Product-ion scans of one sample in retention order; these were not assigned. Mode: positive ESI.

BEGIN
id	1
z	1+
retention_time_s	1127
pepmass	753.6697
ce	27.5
m/z,norm. int. %
91.950,100
184.074,36
513.892,18
439.533,16
59.061,15
341.281,14
320.177,14
84.060,12
END

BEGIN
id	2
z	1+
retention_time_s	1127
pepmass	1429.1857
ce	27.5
m/z,norm. int. %
896.081,100
366.075,75
110.922,73
262.706,71
END

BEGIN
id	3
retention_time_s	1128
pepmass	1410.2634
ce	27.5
m/z,norm. int. %
496.446,100
495.439,82
439.379,80
1268.539,55
871.903,53
1276.318,52
567.762,50
502.277,49
485.556,47
308.867,45
558.662,44
108.851,42
END

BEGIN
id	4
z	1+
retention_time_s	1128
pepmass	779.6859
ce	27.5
m/z,norm. int. %
91.952,100
469.570,23
227.898,22
92.957,20
113.932,19
76.057,19
84.924,19
END

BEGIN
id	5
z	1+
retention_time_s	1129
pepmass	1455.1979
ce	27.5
m/z,norm. int. %
104.534,100
537.573,98
499.656,93
110.357,85
END

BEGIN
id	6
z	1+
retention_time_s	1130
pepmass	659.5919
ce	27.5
m/z,norm. int. %
659.588,100
517.666,21
91.951,20
290.103,17
151.057,15
55.019,15
END

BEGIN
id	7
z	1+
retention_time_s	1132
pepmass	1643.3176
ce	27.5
m/z,norm. int. %
947.718,100
948.722,87
375.838,35
449.266,34
1271.435,33
1138.944,33
512.713,32
693.011,31
1292.563,29
518.702,28
397.947,28
288.679,27
588.420,25
275.975,24
254.213,20
239.214,20
END

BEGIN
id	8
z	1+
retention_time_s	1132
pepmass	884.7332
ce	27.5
m/z,norm. int. %
601.515,100
91.949,62
184.074,47
91.954,38
664.422,35
97.102,33
109.102,33
247.840,32
241.750,29
193.153,29
END

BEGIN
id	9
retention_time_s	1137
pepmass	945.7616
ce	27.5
m/z,norm. int. %
91.952,100
81.070,97
91.055,70
95.086,63
67.055,54
753.506,43
376.139,42
202.167,40
239.743,39
264.149,35
272.008,34
117.071,34
767.963,33
449.386,33
85.065,32
76.036,31
92.886,29
65.998,26
END

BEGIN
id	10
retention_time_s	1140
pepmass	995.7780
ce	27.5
m/z,norm. int. %
91.950,100
193.015,33
485.112,32
133.103,31
260.794,30
94.955,29
442.836,27
END

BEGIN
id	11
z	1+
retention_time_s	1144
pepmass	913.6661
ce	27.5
m/z,norm. int. %
91.951,100
626.994,34
512.872,31
285.890,30
END

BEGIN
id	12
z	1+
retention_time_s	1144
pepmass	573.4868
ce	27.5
m/z,norm. int. %
81.070,100
91.948,98
91.954,73
442.676,56
164.905,53
77.067,41
END

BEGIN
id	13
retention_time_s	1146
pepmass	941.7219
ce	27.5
m/z,norm. int. %
317.210,100
941.714,58
91.955,33
637.475,26
91.949,22
930.776,14
476.727,14
533.632,13
259.977,12
END

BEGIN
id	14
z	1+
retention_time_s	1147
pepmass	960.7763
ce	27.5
m/z,norm. int. %
91.952,100
329.706,25
503.689,24
137.063,23
END

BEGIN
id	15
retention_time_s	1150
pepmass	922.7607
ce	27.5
m/z,norm. int. %
922.758,100
81.070,45
91.952,43
140.053,21
405.296,20
810.073,20
770.654,19
153.848,15
END

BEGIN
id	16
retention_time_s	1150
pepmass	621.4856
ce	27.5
m/z,norm. int. %
91.950,100
95.086,70
93.070,65
67.055,53
81.070,49
119.086,45
463.113,38
164.187,36
91.955,35
79.055,35
END

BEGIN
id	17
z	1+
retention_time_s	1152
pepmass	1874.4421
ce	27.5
m/z,norm. int. %
973.730,100
923.709,40
974.739,38
924.726,25
669.492,23
645.493,15
769.037,8
608.127,8
146.874,5
128.940,4
END

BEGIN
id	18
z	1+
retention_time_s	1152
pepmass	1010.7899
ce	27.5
m/z,norm. int. %
91.950,100
91.954,71
569.717,62
449.051,56
454.930,55
91.054,54
175.065,52
174.928,49
END

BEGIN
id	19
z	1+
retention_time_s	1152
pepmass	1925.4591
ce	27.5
m/z,norm. int. %
973.729,100
974.733,52
645.489,22
669.492,21
622.298,13
1272.398,12
481.436,12
673.858,12
197.168,8
209.488,8
149.206,8
139.535,7
188.650,7
138.984,7
132.770,6
END

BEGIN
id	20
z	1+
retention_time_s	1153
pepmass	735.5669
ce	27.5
m/z,norm. int. %
367.226,100
735.575,52
91.950,36
91.955,12
707.182,9
615.826,8
191.772,8
END

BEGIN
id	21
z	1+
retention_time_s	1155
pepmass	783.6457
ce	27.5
m/z,norm. int. %
184.075,100
783.643,91
91.954,69
91.948,52
667.881,29
274.145,26
213.034,26
98.994,24
145.869,24
END

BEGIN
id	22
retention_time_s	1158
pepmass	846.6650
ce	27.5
m/z,norm. int. %
91.952,100
846.667,39
184.074,39
716.551,26
538.672,25
157.934,24
356.819,24
337.689,23
128.987,21
END

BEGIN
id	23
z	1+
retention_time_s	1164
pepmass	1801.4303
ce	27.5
m/z,norm. int. %
949.727,100
899.719,67
923.721,66
950.737,56
873.698,40
645.489,36
874.693,31
924.717,29
669.496,27
900.715,22
756.951,21
956.116,20
265.767,20
571.364,19
549.630,19
514.770,18
172.069,14
156.879,13
152.649,10
END

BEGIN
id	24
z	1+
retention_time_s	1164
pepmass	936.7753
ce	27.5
m/z,norm. int. %
91.954,100
91.948,57
709.530,43
587.624,41
554.661,40
288.755,39
168.949,34
END

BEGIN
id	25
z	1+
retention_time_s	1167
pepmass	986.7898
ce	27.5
m/z,norm. int. %
91.954,100
361.303,38
635.110,36
601.270,34
END

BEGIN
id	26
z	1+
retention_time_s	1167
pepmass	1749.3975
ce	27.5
m/z,norm. int. %
950.741,100
949.731,86
821.670,41
822.668,31
645.491,27
669.496,24
596.211,24
369.123,20
558.296,20
158.516,18
192.833,18
END

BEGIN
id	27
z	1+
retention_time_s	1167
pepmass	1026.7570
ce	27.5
m/z,norm. int. %
1026.749,100
91.953,83
367.898,32
216.041,29
151.174,25
270.221,25
236.831,24
END

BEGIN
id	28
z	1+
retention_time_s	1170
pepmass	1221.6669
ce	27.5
m/z,norm. int. %
226.953,100
949.725,89
91.954,67
90.977,63
158.964,53
91.948,43
125.136,30
117.890,28
END

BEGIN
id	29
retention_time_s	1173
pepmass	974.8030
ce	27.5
m/z,norm. int. %
91.949,100
646.493,89
645.491,50
91.955,48
331.998,40
192.855,40
195.874,38
479.773,38
END

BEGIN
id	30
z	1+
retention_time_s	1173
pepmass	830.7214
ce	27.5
m/z,norm. int. %
91.949,100
745.631,89
80.948,74
95.086,69
109.102,54
184.074,43
280.777,31
253.776,31
334.239,30
269.096,30
399.889,29
336.323,28
334.278,27
348.825,26
59.020,26
END

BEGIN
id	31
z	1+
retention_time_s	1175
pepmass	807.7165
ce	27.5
m/z,norm. int. %
91.950,100
59.061,37
184.075,24
357.882,14
792.263,14
780.910,14
END

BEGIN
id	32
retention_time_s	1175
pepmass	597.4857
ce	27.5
m/z,norm. int. %
95.086,100
81.070,81
93.070,77
69.070,60
67.055,54
121.102,53
91.949,52
135.117,52
91.954,50
109.102,49
311.259,46
79.055,44
83.086,43
107.086,42
133.102,32
580.582,29
123.118,29
147.117,26
END

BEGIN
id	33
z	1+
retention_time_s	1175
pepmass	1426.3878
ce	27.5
m/z,norm. int. %
299.061,100
264.934,71
225.045,70
403.980,69
1083.352,60
120.029,50
END

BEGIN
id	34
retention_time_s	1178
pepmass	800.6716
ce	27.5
m/z,norm. int. %
800.670,100
91.954,92
59.495,26
117.894,25
73.162,22
61.766,21
END

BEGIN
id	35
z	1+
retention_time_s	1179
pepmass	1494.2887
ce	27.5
m/z,norm. int. %
772.653,100
771.650,95
745.635,52
746.638,44
489.391,13
543.445,10
467.409,9
517.425,8
545.455,8
544.441,7
571.472,7
549.487,7
183.176,6
490.394,6
495.440,6
521.456,6
772.512,5
523.473,4
109.102,4
524.476,4
572.474,4
END

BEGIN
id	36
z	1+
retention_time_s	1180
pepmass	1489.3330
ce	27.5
m/z,norm. int. %
467.410,100
495.441,52
523.474,49
521.455,46
549.488,43
524.480,36
496.444,36
468.413,32
550.493,25
439.372,24
109.102,23
522.459,20
752.758,18
183.175,18
1353.292,17
1142.369,17
452.656,16
139.839,15
562.133,13
285.720,13
162.936,12
END

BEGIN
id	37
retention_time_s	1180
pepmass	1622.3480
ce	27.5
m/z,norm. int. %
899.712,100
873.701,20
645.492,16
1284.691,13
1134.894,10
431.710,9
595.473,9
556.859,8
585.560,8
387.306,7
301.059,7
191.162,7
246.578,7
248.138,6
201.073,6
131.326,5
128.434,5
END

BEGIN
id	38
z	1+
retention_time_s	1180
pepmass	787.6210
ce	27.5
m/z,norm. int. %
184.074,100
91.953,43
412.156,10
429.201,9
88.076,8
END

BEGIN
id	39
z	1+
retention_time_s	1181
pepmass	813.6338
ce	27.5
m/z,norm. int. %
184.074,100
745.639,72
91.950,54
665.068,18
341.076,16
85.921,15
64.890,14
END

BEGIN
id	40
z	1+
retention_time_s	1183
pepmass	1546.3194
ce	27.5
m/z,norm. int. %
824.686,100
823.682,96
797.663,39
798.666,36
771.651,22
745.636,20
541.425,15
772.655,14
746.641,14
543.440,13
519.447,10
521.464,9
544.445,9
623.505,7
623.407,5
569.451,5
520.445,5
527.960,5
471.338,5
641.304,4
507.622,4
END

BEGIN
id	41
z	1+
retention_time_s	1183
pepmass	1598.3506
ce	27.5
m/z,norm. int. %
823.682,100
824.685,83
797.666,70
798.669,55
541.427,17
849.701,14
543.448,13
519.447,12
520.445,9
850.701,8
601.525,8
623.507,8
495.444,7
597.489,7
542.425,6
517.427,6
352.914,5
183.175,5
373.541,4
306.650,4
185.212,4
246.633,4
179.964,4
END

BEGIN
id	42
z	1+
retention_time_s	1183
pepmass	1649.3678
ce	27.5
m/z,norm. int. %
926.734,100
925.730,98
645.491,27
621.492,17
646.492,11
623.502,8
600.521,7
874.720,7
1451.232,7
337.278,7
1635.970,6
622.494,6
599.504,6
772.650,5
454.594,5
410.984,5
254.447,5
228.108,4
249.950,4
211.050,4
END

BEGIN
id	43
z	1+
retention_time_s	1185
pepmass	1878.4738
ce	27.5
m/z,norm. int. %
975.745,100
976.740,54
925.727,48
926.725,28
671.506,22
645.488,20
647.504,14
695.508,10
1703.356,9
1472.186,8
777.186,8
342.541,7
549.483,7
551.685,6
247.443,6
246.468,5
145.101,4
END

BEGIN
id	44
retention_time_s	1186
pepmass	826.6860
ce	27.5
m/z,norm. int. %
91.952,100
826.689,59
349.427,15
369.988,13
308.087,12
END

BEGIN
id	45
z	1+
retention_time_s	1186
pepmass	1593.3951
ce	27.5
m/z,norm. int. %
521.458,100
1462.229,91
240.797,49
119.222,35
END

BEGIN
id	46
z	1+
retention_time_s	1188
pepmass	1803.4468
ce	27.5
m/z,norm. int. %
975.739,100
899.719,67
976.746,62
925.730,59
926.742,33
849.703,26
645.488,24
949.731,24
900.718,24
671.503,23
693.490,16
621.487,15
648.509,12
824.501,11
351.224,11
623.505,11
205.142,9
229.091,8
END

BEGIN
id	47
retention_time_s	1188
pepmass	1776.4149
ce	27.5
m/z,norm. int. %
975.746,100
899.715,76
949.728,34
1274.213,29
332.806,23
200.276,20
200.626,17
129.799,14
130.011,13
END

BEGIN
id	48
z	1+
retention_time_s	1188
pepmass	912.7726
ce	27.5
m/z,norm. int. %
91.952,100
746.732,29
498.303,29
265.786,24
END

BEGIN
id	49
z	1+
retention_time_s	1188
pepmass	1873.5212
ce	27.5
m/z,norm. int. %
888.892,100
978.605,99
450.490,79
203.869,67
272.287,64
276.944,63
198.367,61
225.345,58
208.143,57
142.483,55
136.321,51
END

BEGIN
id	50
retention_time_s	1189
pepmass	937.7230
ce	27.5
m/z,norm. int. %
91.950,100
937.718,79
108.853,23
310.181,22
490.545,22
360.869,20
END

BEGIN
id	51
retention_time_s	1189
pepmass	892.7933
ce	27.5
m/z,norm. int. %
91.950,100
81.070,50
95.086,49
824.695,38
310.124,34
577.514,33
83.086,30
489.197,30
93.070,27
69.053,26
END

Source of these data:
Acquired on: Thermo Q Exactive Orbitrap
Run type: pooled QC
This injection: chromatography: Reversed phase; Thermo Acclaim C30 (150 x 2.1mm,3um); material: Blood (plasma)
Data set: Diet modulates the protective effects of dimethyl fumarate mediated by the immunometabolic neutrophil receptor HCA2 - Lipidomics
